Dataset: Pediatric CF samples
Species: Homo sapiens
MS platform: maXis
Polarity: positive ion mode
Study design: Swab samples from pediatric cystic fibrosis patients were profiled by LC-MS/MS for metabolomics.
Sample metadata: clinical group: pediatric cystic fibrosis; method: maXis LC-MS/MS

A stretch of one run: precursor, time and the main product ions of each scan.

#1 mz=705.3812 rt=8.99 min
184.0725 <100> | 337.1001 <15> | 351.0652 <13> | 365.1367 <95> | 366.1389 <20> | 425.1422 <8> | 526.4447 <8> | 649.3309 <7> | 703.4647 <24> | 705.3812 <93>

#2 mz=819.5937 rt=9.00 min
184.0755 <5> | 337.1028 <5> | 365.1361 <6> | 420.3413 <5> | 421.2906 <100> | 422.2937 <25> | 423.3002 <11> | 477.3333 <12> | 503.3313 <5> | 817.5319 <9>

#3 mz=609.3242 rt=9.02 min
309.2744 <53> | 310.2757 <11> | 327.2257 <100> | 328.2275 <22> | 395.3685 <21> | 413.3785 <31> | 553.2686 <18> | 607.4161 <16> | 607.4456 <18> | 609.3231 <57>

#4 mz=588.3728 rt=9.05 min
190.9973 <22> | 209.0061 <45> | 210.0087 <8> | 227.0196 <4> | 237.0017 <100> | 238.0031 <12> | 255.0126 <69> | 256.0146 <6> | 305.2479 <7> | 311.0758 <18>

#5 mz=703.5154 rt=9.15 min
175.1284 <24> | 184.0719 <100> | 233.1720 <29> | 291.2115 <21> | 351.0685 <20> | 365.1339 <91> | 425.1443 <27> | 540.4663 <23> | 701.5222 <27> | 703.5211 <22>

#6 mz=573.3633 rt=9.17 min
125.0589 <7> | 165.0193 <11> | 183.0275 <14> | 211.0208 <16> | 239.0156 <20> | 257.0269 <100> | 258.0306 <17> | 365.1418 <12> | 571.3499 <11> | 571.4133 <8>

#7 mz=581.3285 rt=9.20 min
105.0672 <11> | 169.1335 <9> | 171.0259 <16> | 265.2675 <11> | 407.1965 <12> | 479.2636 <12> | 507.2538 <14> | 508.2636 <18> | 525.2690 <15> | 581.3311 <100>

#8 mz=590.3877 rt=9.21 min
165.0162 <23> | 183.0268 <23> | 209.0079 <79> | 227.0168 <24> | 237.0013 <55> | 239.0159 <34> | 255.0117 <60> | 257.0271 <100> | 258.0306 <23> | 537.2620 <19>

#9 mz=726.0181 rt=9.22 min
117.0937 <84> | 157.1233 <55> | 175.1319 <100> | 186.1220 <56> | 233.1736 <87> | 291.2170 <67> | 365.1405 <44> | 389.2500 <52> | 563.3778 <36> | 723.3814 <35>

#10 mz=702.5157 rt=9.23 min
117.0875 <13> | 337.0978 <17> | 367.0645 <13> | 369.0819 <15> | 505.3300 <17> | 540.4594 <100> | 541.4639 <26> | 542.4424 <73> | 543.4421 <25> | 702.5179 <31>

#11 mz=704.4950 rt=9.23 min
117.0926 <14> | 337.1104 <18> | 365.1352 <65> | 369.0790 <14> | 425.1423 <16> | 540.4626 <100> | 541.4628 <21> | 542.4402 <93> | 543.4438 <34> | 702.5144 <35>

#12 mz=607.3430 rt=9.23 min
120.0892 <5> | 230.1406 <6> | 255.2281 <6> | 271.0311 <5> | 549.2582 <5> | 551.3049 <6> | 605.3309 <25> | 605.4005 <10> | 605.4395 <9> | 607.3431 <100>

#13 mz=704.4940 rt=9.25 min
117.0896 <23> | 175.1322 <29> | 184.0732 <42> | 233.1723 <22> | 337.1025 <20> | 365.1389 <72> | 540.4598 <100> | 541.4641 <47> | 542.4418 <42> | 702.4797 <18>

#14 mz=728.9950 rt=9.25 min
215.1449 <33> | 233.1746 <52> | 337.1010 <26> | 365.1320 <40> | 505.3346 <32> | 563.3714 <31> | 621.4150 <29> | 726.5667 <27> | 727.4869 <24> | 728.9929 <100>

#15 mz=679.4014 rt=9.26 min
337.1032 <29> | 338.1052 <3> | 365.1332 <58> | 366.1397 <9> | 367.1438 <3> | 623.3411 <11> | 624.3409 <4> | 677.3900 <3> | 677.4608 <3> | 679.4023 <100>

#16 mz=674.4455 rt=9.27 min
249.0753 <27> | 277.0741 <29> | 279.1213 <33> | 305.0650 <96> | 306.0657 <24> | 323.0763 <100> | 365.1328 <26> | 379.1367 <52> | 407.2041 <39> | 435.2076 <33>

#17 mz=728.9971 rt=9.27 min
117.0908 <30> | 157.1187 <21> | 175.1324 <37> | 233.1733 <20> | 389.2482 <38> | 447.2928 <33> | 505.3316 <19> | 563.3790 <29> | 679.4570 <22> | 728.9960 <100>

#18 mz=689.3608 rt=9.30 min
151.0010 <19> | 197.0092 <22> | 321.1400 <13> | 337.1019 <18> | 423.1915 <23> | 479.2592 <85> | 480.2705 <21> | 497.2702 <29> | 633.2917 <18> | 689.3628 <100>

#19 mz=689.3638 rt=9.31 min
197.0091 <13> | 215.0149 <11> | 233.0296 <13> | 337.0979 <14> | 479.2615 <55> | 480.2664 <14> | 497.2704 <28> | 633.2938 <15> | 687.4890 <24> | 689.3622 <100>

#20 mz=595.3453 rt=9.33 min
239.0155 <4> | 257.0255 <6> | 309.2721 <4> | 310.2908 <4> | 465.2095 <7> | 539.2816 <19> | 540.2906 <7> | 593.3958 <5> | 593.5172 <5> | 595.3444 <100>

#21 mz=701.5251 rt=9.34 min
117.0911 <36> | 157.1241 <29> | 184.0733 <74> | 215.1462 <23> | 233.1759 <60> | 247.8339 <19> | 540.4601 <100> | 541.4673 <60> | 679.4440 <20> | 701.5196 <30>

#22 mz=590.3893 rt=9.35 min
177.1087 <8> | 183.0267 <7> | 211.0191 <32> | 229.1965 <7> | 239.0200 <16> | 257.0265 <100> | 257.0688 <9> | 258.0330 <18> | 283.2578 <17> | 309.2756 <8>

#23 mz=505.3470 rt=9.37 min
128.0640 <4> | 149.1323 <4> | 195.0644 <4> | 199.1376 <11> | 233.0758 <5> | 244.8252 <4> | 245.1642 <5> | 245.1843 <4> | 503.3251 <5> | 505.3527 <100>

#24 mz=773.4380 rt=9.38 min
184.0704 <6> | 337.1043 <30> | 459.3214 <100> | 460.3244 <26> | 461.3275 <7>

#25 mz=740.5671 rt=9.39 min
184.0718 <38> | 260.2365 <66> | 261.2334 <18> | 278.2464 <17> | 311.2924 <100> | 364.3202 <20> | 379.3513 <20> | 437.3457 <24> | 459.3271 <19> | 542.4978 <18>

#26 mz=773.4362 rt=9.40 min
184.0731 <7> | 337.1017 <23> | 459.3217 <100> | 460.3251 <30>

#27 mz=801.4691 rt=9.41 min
365.1357 <39> | 366.1409 <8> | 459.3211 <100> | 460.3252 <28> | 799.5682 <8>

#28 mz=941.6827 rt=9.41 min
105.0710 <7> | 179.1022 <8> | 255.1398 <7> | 283.2621 <42> | 459.3207 <64> | 460.3286 <20> | 477.3275 <8> | 505.3461 <100> | 506.3503 <39> | 507.3585 <15>

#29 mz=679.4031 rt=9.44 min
97.0587 <6> | 337.1058 <46> | 338.1013 <12> | 365.1335 <100> | 366.1473 <22> | 367.1508 <7> | 663.6043 <8> | 677.3758 <15> | 677.4676 <7> | 679.4017 <69>

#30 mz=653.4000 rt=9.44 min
137.0959 <6> | 227.1249 <9> | 311.2941 <19> | 337.1038 <100> | 338.1121 <23> | 585.4138 <33> | 586.4048 <12> | 608.3870 <6> | 651.4518 <13> | 651.5184 <8>

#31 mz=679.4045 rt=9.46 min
165.1146 <8> | 337.0712 <10> | 337.1030 <51> | 338.0978 <15> | 365.1340 <100> | 366.1346 <32> | 660.4713 <8> | 677.3920 <20> | 677.4639 <12> | 679.3988 <64>

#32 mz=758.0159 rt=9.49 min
184.0724 <100> | 389.2523 <5> | 447.2910 <6> | 505.3318 <6> | 551.5012 <5> | 563.3713 <5> | 621.4166 <5> | 737.4991 <5> | 755.5632 <5> | 758.0194 <30>

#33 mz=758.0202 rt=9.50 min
175.1332 <9> | 184.0722 <100> | 186.1259 <14> | 389.2428 <10> | 447.2935 <13> | 560.4984 <15> | 621.4153 <12> | 722.5500 <12> | 755.5488 <15> | 758.0214 <45>

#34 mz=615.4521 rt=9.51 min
113.0920 <15> | 125.0962 <16> | 196.1094 <16> | 261.1263 <24> | 279.2789 <15> | 425.3423 <18> | 426.3402 <19> | 427.3480 <18> | 612.4296 <17> | 613.4548 <100>

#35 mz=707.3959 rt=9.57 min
295.0068 <2> | 365.1329 <8> | 366.1391 <3> | 577.2614 <7> | 595.2661 <4> | 651.3351 <13> | 652.3325 <5> | 705.3814 <3> | 705.4945 <2> | 707.3949 <100>

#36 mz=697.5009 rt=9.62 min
175.1308 <8> | 233.1743 <10> | 379.3507 <7> | 447.2930 <12> | 621.3205 <7> | 679.4604 <7> | 694.4521 <6> | 695.4014 <100> | 695.5059 <6> | 695.5430 <11>

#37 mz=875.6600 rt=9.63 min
309.2749 <20> | 361.2296 <5> | 439.3555 <71> | 440.3615 <21> | 441.3745 <8> | 447.3206 <6> | 449.3205 <100> | 450.3240 <23> | 451.3257 <9> | 873.5641 <8>

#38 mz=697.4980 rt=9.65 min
117.0930 <11> | 137.1063 <7> | 175.1306 <14> | 233.1711 <8> | 313.0204 <7> | 369.0802 <10> | 481.2123 <8> | 621.3173 <8> | 695.3969 <100> | 695.5291 <8>

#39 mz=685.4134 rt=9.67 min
177.0209 <17> | 249.0044 <30> | 267.0149 <18> | 295.0084 <32> | 296.0091 <13> | 297.0223 <100> | 313.0175 <28> | 315.0306 <59> | 316.0460 <13> | 683.4959 <19>

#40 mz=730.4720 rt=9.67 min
184.0734 <100> | 295.0046 <20> | 297.0263 <12> | 313.0135 <16> | 315.0328 <18> | 337.1037 <21> | 369.0834 <8> | 370.0853 <6> | 419.3077 <8> | 727.5325 <7>

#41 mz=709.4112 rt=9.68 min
337.1027 <6> | 365.1338 <6> | 577.2629 <3> | 579.2746 <8> | 651.3371 <7> | 653.3494 <10> | 654.3536 <2> | 706.8102 <3> | 707.3967 <44> | 709.4113 <100>

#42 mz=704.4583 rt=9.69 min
249.0023 <22> | 267.0124 <19> | 295.0065 <39> | 297.0233 <78> | 298.0244 <16> | 313.0190 <32> | 315.0329 <100> | 337.1033 <24> | 371.0932 <18> | 427.1568 <14>

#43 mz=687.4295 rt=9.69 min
225.0419 <15> | 245.1412 <10> | 249.0035 <22> | 267.0139 <14> | 267.0863 <15> | 295.0123 <12> | 297.0235 <100> | 301.0161 <16> | 315.0349 <66> | 427.1590 <13>

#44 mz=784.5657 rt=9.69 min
117.0909 <12> | 175.1333 <15> | 184.0720 <66> | 233.1707 <23> | 393.2942 <100> | 394.2974 <33> | 413.2638 <39> | 414.2703 <14> | 782.5672 <25> | 784.5717 <25>

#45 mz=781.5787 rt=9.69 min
117.0915 <18> | 175.1326 <19> | 184.0717 <28> | 186.1217 <11> | 233.1713 <19> | 393.2944 <100> | 394.2943 <16> | 413.2652 <43> | 414.2657 <22> | 779.4540 <17>

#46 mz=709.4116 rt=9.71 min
337.1031 <43> | 338.1056 <9> | 365.1368 <4> | 393.2970 <4> | 579.2783 <4> | 651.3323 <4> | 653.3443 <9> | 654.3550 <3> | 707.3955 <54> | 709.4107 <100>

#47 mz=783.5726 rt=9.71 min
184.0720 <5> | 393.2955 <100> | 394.3002 <25> | 413.2639 <57> | 414.2681 <13>

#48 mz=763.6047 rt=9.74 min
115.0781 <5> | 184.0731 <80> | 283.2591 <24> | 284.2666 <5> | 393.2970 <100> | 394.3041 <29> | 413.2608 <5> | 441.2980 <4> | 760.5900 <4> | 761.5612 <6>

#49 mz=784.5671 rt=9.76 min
175.1305 <12> | 184.0754 <7> | 233.1717 <12> | 389.2475 <9> | 393.2963 <100> | 394.2975 <21> | 413.2654 <42> | 414.2676 <13> | 447.2942 <7> | 784.5638 <7>

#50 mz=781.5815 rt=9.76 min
117.0921 <9> | 157.1233 <11> | 175.1320 <24> | 233.1742 <18> | 349.2540 <9> | 393.2956 <100> | 394.2971 <17> | 413.2638 <43> | 447.2957 <10> | 779.4518 <15>

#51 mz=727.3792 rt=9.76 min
337.1032 <100> | 338.1062 <16> | 413.2656 <6> | 723.3936 <5> | 724.3931 <10> | 725.3917 <4>

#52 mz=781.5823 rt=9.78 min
117.0913 <63> | 157.1210 <41> | 175.1338 <100> | 233.1733 <69> | 291.2150 <65> | 393.2938 <66> | 407.2984 <37> | 413.2605 <62> | 447.2917 <39> | 779.4526 <62>

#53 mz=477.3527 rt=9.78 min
95.0869 <3> | 97.1004 <3> | 109.1014 <3> | 139.1143 <4> | 197.1566 <3> | 249.1822 <4> | 365.2346 <4> | 440.3402 <3> | 475.2399 <4> | 477.3537 <100>

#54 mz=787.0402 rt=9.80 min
117.0918 <34> | 184.0710 <30> | 186.1241 <49> | 233.1738 <34> | 393.2956 <34> | 447.2898 <33> | 505.3333 <27> | 563.3768 <40> | 784.5647 <39> | 787.0406 <100>

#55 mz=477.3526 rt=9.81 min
141.0895 <6> | 311.3016 <4> | 347.1762 <6> | 348.1662 <5> | 385.3104 <4> | 437.3343 <6> | 462.3366 <6> | 477.3499 <100>

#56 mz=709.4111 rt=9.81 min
337.1052 <27> | 338.1051 <10> | 365.1379 <26> | 366.1341 <10> | 706.1426 <12> | 706.4888 <18> | 707.1416 <9> | 707.3924 <14> | 707.4812 <11> | 709.4118 <100>

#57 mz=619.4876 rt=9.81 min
211.1662 <11> | 319.2248 <24> | 321.2371 <22> | 341.2528 <12> | 421.3397 <11> | 616.4648 <15> | 616.5880 <11> | 617.4051 <19> | 617.4699 <100> | 619.4798 <82>

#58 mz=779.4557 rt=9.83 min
115.0764 <42> | 117.0906 <62> | 175.1330 <46> | 184.0703 <35> | 233.1730 <14> | 291.2185 <38> | 367.2659 <18> | 563.3742 <26> | 777.5668 <33> | 779.4519 <100>

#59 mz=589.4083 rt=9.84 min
167.1047 <8> | 181.1588 <8> | 195.1029 <7> | 249.2190 <8> | 277.2102 <12> | 331.1457 <6> | 333.1667 <18> | 335.2133 <11> | 587.3790 <10> | 589.4042 <100>

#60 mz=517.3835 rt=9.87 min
151.0727 <5> | 197.1522 <10> | 233.1067 <10> | 261.1435 <100> | 262.1491 <6> | 289.1761 <7> | 311.1501 <5> | 483.3270 <5> | 515.3444 <9> | 517.3766 <21>

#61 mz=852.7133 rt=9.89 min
131.0700 <6> | 135.0945 <7> | 227.2367 <6> | 283.2644 <100> | 284.2678 <22> | 327.2885 <8> | 357.0587 <6> | 407.2667 <6> | 849.6663 <10> | 852.7141 <15>

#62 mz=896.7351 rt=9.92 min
117.0890 <12> | 133.0857 <21> | 183.2101 <11> | 283.2594 <100> | 284.2640 <26> | 365.1436 <11> | 437.0385 <9> | 893.5734 <10> | 893.7369 <17> | 896.7355 <39>

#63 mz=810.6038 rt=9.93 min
117.0903 <44> | 175.1298 <47> | 233.1725 <44> | 234.1776 <19> | 244.1693 <15> | 283.2616 <96> | 284.2671 <17> | 291.2138 <18> | 808.6863 <100> | 810.6008 <36>

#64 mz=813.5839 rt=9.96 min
117.0903 <100> | 157.1212 <51> | 175.1306 <86> | 186.1234 <52> | 197.1158 <30> | 233.1714 <94> | 291.2158 <66> | 389.2478 <30> | 447.2916 <36> | 505.3359 <36>

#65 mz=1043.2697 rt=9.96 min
115.0740 <55> | 117.0942 <40> | 157.1217 <70> | 175.1302 <71> | 233.1756 <100> | 264.1773 <61> | 291.2147 <55> | 425.3056 <55> | 679.4447 <42> | 1043.2800 <87>

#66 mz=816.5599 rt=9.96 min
233.1732 <98> | 291.2162 <66> | 505.3338 <91> | 813.0731 <67> | 813.5756 <75> | 813.6407 <82> | 814.0840 <72> | 814.6176 <76> | 814.6527 <66> | 816.5601 <100>

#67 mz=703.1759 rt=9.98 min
117.0907 <72> | 157.1192 <40> | 175.1317 <50> | 186.1223 <33> | 233.1720 <100> | 365.1366 <42> | 389.2529 <30> | 447.2869 <60> | 563.3752 <40> | 679.4520 <35>

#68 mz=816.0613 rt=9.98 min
186.1232 <39> | 244.1642 <30> | 389.2536 <29> | 447.2862 <41> | 505.3311 <50> | 563.3741 <32> | 813.0804 <38> | 813.5859 <46> | 813.6352 <73> | 816.0590 <100>

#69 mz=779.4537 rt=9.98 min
146.9803 <5> | 175.1330 <5> | 184.0711 <6> | 233.1724 <5> | 337.1040 <6> | 365.1340 <16> | 563.3653 <6> | 776.5688 <5> | 777.5788 <9> | 779.4539 <100>

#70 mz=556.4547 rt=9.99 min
91.0527 <51> | 133.0991 <49> | 153.0875 <100> | 153.1255 <68> | 157.1068 <55> | 158.0798 <52> | 205.0858 <50> | 493.3826 <46> | 501.3202 <49> | 554.4493 <74>

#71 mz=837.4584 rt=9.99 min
309.2763 <78> | 310.2763 <17> | 311.2937 <16> | 423.3219 <8> | 491.3722 <8> | 525.3537 <8> | 735.3801 <8> | 834.7039 <24> | 835.5782 <9> | 837.4571 <100>

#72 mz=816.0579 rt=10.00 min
117.0896 <26> | 175.1318 <28> | 186.1226 <29> | 215.1437 <25> | 233.1739 <23> | 447.2928 <30> | 679.4595 <28> | 813.5782 <38> | 813.6301 <24> | 816.0601 <100>

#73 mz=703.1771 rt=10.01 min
117.0907 <64> | 175.1318 <100> | 223.0611 <37> | 233.1723 <56> | 291.2145 <57> | 355.0665 <63> | 371.1053 <54> | 429.0899 <46> | 447.2888 <53> | 701.4970 <57>

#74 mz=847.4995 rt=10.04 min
233.1160 <19> | 251.0957 <9> | 353.2889 <8> | 365.1291 <10> | 503.3643 <9> | 533.3773 <100> | 534.3824 <32> | 535.3831 <9> | 815.5605 <10> | 845.5873 <21>

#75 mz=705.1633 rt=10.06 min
117.0912 <21> | 175.1330 <27> | 186.1223 <37> | 233.1727 <31> | 365.1351 <100> | 447.2869 <30> | 505.3378 <25> | 506.3411 <21> | 703.4744 <20> | 703.5138 <20>

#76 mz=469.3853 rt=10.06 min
125.0747 <10> | 129.0974 <11> | 143.0668 <7> | 201.1629 <7> | 236.2400 <8> | 272.2406 <8> | 289.2510 <7> | 389.1676 <7> | 437.3506 <7> | 469.3819 <100>

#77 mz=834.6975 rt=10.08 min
117.0892 <10> | 309.2772 <100> | 310.2759 <15> | 311.2938 <16> | 341.0184 <8> | 359.0250 <10> | 491.3607 <9> | 537.2646 <12> | 831.6895 <8> | 834.7016 <13>

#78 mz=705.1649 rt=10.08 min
117.0889 <30> | 186.1229 <23> | 233.1754 <34> | 311.2930 <24> | 365.1326 <100> | 366.1374 <26> | 390.2559 <19> | 505.3345 <31> | 563.3743 <27> | 679.4602 <19>

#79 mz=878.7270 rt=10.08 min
177.1593 <9> | 183.2106 <9> | 309.2753 <100> | 310.2730 <9> | 451.3571 <39> | 452.3586 <10> | 469.3695 <27> | 470.3621 <9> | 535.3865 <12> | 878.7252 <17>

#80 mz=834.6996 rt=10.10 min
279.0814 <12> | 309.2780 <100> | 310.2835 <24> | 311.2907 <13> | 341.0089 <21> | 481.2066 <18> | 537.2678 <60> | 538.2690 <18> | 639.3364 <45> | 834.7015 <10>

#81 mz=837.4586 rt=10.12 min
177.1185 <5> | 309.2771 <49> | 310.2804 <11> | 311.2934 <7> | 353.3037 <3> | 781.3942 <5> | 834.7010 <6> | 835.4774 <29> | 835.6919 <4> | 837.4594 <100>

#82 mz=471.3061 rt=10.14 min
109.0665 <5> | 117.0757 <8> | 149.0570 <6> | 151.1139 <10> | 191.1735 <6> | 212.2437 <7> | 433.3983 <8> | 435.3638 <8> | 469.3767 <13> | 471.3074 <100>

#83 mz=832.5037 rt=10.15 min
133.0848 <22> | 309.2805 <95> | 311.2877 <25> | 367.0262 <25> | 481.2054 <21> | 509.2727 <19> | 537.2703 <100> | 538.2712 <20> | 639.3328 <62> | 640.3447 <30>

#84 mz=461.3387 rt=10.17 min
174.1253 <7> | 179.1395 <5> | 354.9826 <5> | 384.3336 <5> | 443.3258 <11> | 444.3218 <14> | 446.3762 <5> | 458.3780 <9> | 459.3745 <11> | 461.3387 <100>

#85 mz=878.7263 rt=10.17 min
309.2788 <100> | 310.2841 <15> | 311.2912 <10> | 451.3531 <26> | 461.3330 <7> | 469.3673 <13> | 563.3746 <7> | 808.5728 <6> | 875.5720 <6> | 878.7276 <33>

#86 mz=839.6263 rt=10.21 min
157.1203 <14> | 175.1342 <37> | 215.1440 <14> | 233.1706 <39> | 365.1294 <14> | 447.2930 <16> | 505.3270 <17> | 679.4630 <15> | 836.7131 <15> | 837.4604 <100>

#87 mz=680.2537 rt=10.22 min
337.1010 <36> | 338.1101 <9> | 365.1349 <100> | 366.1357 <20> | 677.4825 <6>

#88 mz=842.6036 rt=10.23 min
117.0905 <80> | 175.1316 <100> | 186.1216 <64> | 215.1435 <41> | 233.1743 <86> | 291.2174 <40> | 447.2879 <56> | 839.6500 <48> | 840.6264 <36> | 842.6086 <79>

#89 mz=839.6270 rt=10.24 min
117.0904 <72> | 157.1234 <34> | 175.1323 <56> | 233.1738 <100> | 244.1626 <26> | 291.2194 <40> | 365.1341 <25> | 407.3012 <31> | 621.4169 <28> | 837.4590 <61>

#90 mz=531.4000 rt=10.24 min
90.0925 <10> | 121.0994 <13> | 186.1428 <10> | 187.0415 <9> | 209.1165 <12> | 261.1421 <20> | 275.1617 <100> | 276.1646 <22> | 390.3007 <10> | 443.3468 <13>

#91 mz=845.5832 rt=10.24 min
175.1323 <34> | 215.1459 <37> | 447.2928 <39> | 505.3336 <42> | 621.4167 <45> | 842.0952 <66> | 842.6030 <52> | 843.1044 <47> | 843.6122 <45> | 845.5878 <100>

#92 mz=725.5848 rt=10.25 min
115.0730 <21> | 117.0901 <24> | 175.1321 <19> | 284.2632 <15> | 447.2856 <16> | 448.2929 <15> | 496.3232 <15> | 505.3306 <17> | 564.3788 <14> | 725.5821 <100>

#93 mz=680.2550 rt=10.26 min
337.1033 <48> | 338.1084 <10> | 365.1356 <100> | 366.1411 <16> | 367.1395 <7> | 677.4616 <7> | 677.5685 <5>

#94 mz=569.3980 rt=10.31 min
87.0452 <31> | 183.1010 <100> | 277.1791 <30> | 296.1913 <38> | 309.2812 <92> | 317.1692 <30> | 447.2900 <45> | 505.3251 <31> | 563.3761 <56> | 567.4901 <31>

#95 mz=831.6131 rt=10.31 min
117.0884 <18> | 157.1207 <18> | 175.1347 <33> | 291.2123 <21> | 309.2798 <44> | 337.1044 <29> | 389.2509 <17> | 517.3846 <100> | 518.3934 <29> | 829.6248 <30>

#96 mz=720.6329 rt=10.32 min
117.0910 <51> | 157.1185 <24> | 175.1317 <53> | 233.1762 <50> | 283.2602 <100> | 505.3363 <27> | 563.3683 <28> | 717.4930 <42> | 718.4933 <29> | 720.6381 <68>

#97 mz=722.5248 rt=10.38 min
117.0901 <38> | 175.1299 <41> | 233.1726 <41> | 283.2611 <100> | 447.2859 <49> | 505.3310 <39> | 621.4126 <24> | 679.4592 <28> | 720.5341 <50> | 720.6281 <56>

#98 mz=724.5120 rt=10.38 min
115.0742 <51> | 117.0915 <68> | 175.1306 <77> | 233.1724 <100> | 283.2646 <81> | 284.2624 <69> | 380.2498 <43> | 438.2807 <45> | 621.4153 <43> | 679.4597 <58>

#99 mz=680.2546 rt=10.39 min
283.2607 <7> | 337.1050 <59> | 338.1051 <8> | 365.1341 <100> | 366.1374 <26> | 677.4802 <5> | 677.5170 <5> | 678.5897 <6>

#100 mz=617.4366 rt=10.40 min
283.2597 <6> | 309.2786 <7> | 311.2913 <8> | 316.1599 <5> | 331.1487 <9> | 333.1630 <26> | 334.1696 <6> | 335.1789 <8> | 615.4163 <18> | 617.4354 <100>
